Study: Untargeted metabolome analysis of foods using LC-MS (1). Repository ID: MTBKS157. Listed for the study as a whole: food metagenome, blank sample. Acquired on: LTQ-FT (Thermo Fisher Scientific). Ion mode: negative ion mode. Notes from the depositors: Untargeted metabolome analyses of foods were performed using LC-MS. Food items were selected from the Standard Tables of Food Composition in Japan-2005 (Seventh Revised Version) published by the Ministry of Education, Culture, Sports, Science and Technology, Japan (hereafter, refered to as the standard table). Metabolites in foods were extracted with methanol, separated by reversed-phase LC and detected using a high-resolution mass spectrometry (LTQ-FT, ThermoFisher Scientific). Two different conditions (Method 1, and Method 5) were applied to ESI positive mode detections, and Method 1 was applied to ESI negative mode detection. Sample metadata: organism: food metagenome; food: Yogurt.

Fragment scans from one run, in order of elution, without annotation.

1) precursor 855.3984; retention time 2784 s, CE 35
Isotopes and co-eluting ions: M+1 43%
498.2994, 8 / 654.3441, 7 / 693.2420, 14 / 710.4699, 100 / 711.4366, 56 / 722.4435, 8 / 740.4231, 44 / 741.4418, 22 / 807.3856, 21 / 808.4796, 15 / 825.4191, 52 / 826.5351, 49 / 837.3837, 71 / 838.4506, 48

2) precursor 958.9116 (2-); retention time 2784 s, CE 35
753.8904, 15 / 824.4934, 14 / 841.9511, 8 / 872.7903, 17 / 885.6949, 38 / 894.6379, 58 / 927.8791, 18 / 928.5875, 21 / 935.2662, 12 / 937.1578, 100 / 940.9053, 21 / 941.5544, 18 / 944.2588, 12 / 1418.6136, 10

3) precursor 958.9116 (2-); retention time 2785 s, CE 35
714.1406, 12 / 753.9357, 18 / 762.9819, 24 / 771.5888, 11 / 829.3655, 22 / 851.0944, 11 / 872.4286, 34 / 885.3943, 21 / 894.6490, 57 / 928.1020, 71 / 937.2039, 100 / 941.1078, 39 / 944.2022, 23 / 1417.5665, 13

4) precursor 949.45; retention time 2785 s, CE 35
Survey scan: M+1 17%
687.5887, 4 / 833.4985, 22 / 834.5200, 16 / 849.4450, 12 / 850.6055, 11 / 866.6629, 10 / 867.5589, 12 / 884.3682, 17 / 885.4799, 19 / 913.5134, 26 / 914.4621, 27 / 930.4818, 75 / 931.5126, 100 / 932.8586, 5

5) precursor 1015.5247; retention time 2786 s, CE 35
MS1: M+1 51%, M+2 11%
608.4413, 5 / 638.4972, 6 / 698.4514, 5 / 715.4534, 20 / 716.4893, 4 / 985.5466, 100 / 997.5430, 17

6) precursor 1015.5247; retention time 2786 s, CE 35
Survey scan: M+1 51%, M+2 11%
608.4800, 7 / 638.4823, 11 / 639.5630, 4 / 698.4341, 7 / 715.4709, 24 / 716.4750, 14 / 985.5726, 100 / 986.5586, 80 / 997.5610, 19 / 998.5774, 13

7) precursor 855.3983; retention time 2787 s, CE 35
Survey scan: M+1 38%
313.1607, 4 / 441.3641, 8 / 498.4061, 4 / 540.3445, 6 / 581.3781, 5 / 654.5607, 4 / 693.5045, 5 / 704.4751, 5 / 710.5175, 100 / 722.4765, 10 / 740.4640, 39 / 807.4246, 23 / 825.4504, 62 / 837.4816, 66

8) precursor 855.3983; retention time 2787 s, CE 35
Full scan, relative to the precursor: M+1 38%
441.3702, 8 / 540.2828, 7 / 654.3768, 7 / 710.4503, 100 / 711.5465, 54 / 722.4343, 10 / 740.4004, 46 / 741.4778, 29 / 807.4152, 22 / 808.4771, 15 / 825.4627, 56 / 826.5302, 36 / 837.3876, 76 / 838.3951, 49

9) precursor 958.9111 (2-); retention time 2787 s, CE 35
347.2955, 20 / 500.9011, 16 / 735.0756, 19 / 744.8604, 17 / 763.0178, 16 / 871.1424, 22 / 885.4358, 25 / 894.8868, 42 / 919.8740, 35 / 927.8721, 26 / 928.5771, 41 / 937.0049, 100 / 941.0087, 43 / 941.7584, 18

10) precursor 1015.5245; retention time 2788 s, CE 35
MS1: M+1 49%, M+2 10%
608.5521, 6 / 638.4313, 7 / 698.4865, 4 / 715.4349, 18 / 716.5076, 4 / 985.5422, 100 / 997.5033, 16

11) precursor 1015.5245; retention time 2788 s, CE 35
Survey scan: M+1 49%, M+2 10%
608.5122, 7 / 638.4998, 10 / 639.5527, 3 / 698.4557, 5 / 715.5016, 21 / 716.4727, 11 / 985.6057, 100 / 986.5461, 53 / 997.5138, 16 / 998.5590, 13

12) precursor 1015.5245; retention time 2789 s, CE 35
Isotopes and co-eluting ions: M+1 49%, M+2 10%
609.5354, 4 / 638.4972, 5 / 639.4666, 6 / 699.4824, 3 / 715.6711, 9 / 716.4851, 15 / 717.4719, 9 / 986.5779, 100 / 987.5316, 43 / 998.5200, 18 / 999.5527, 10
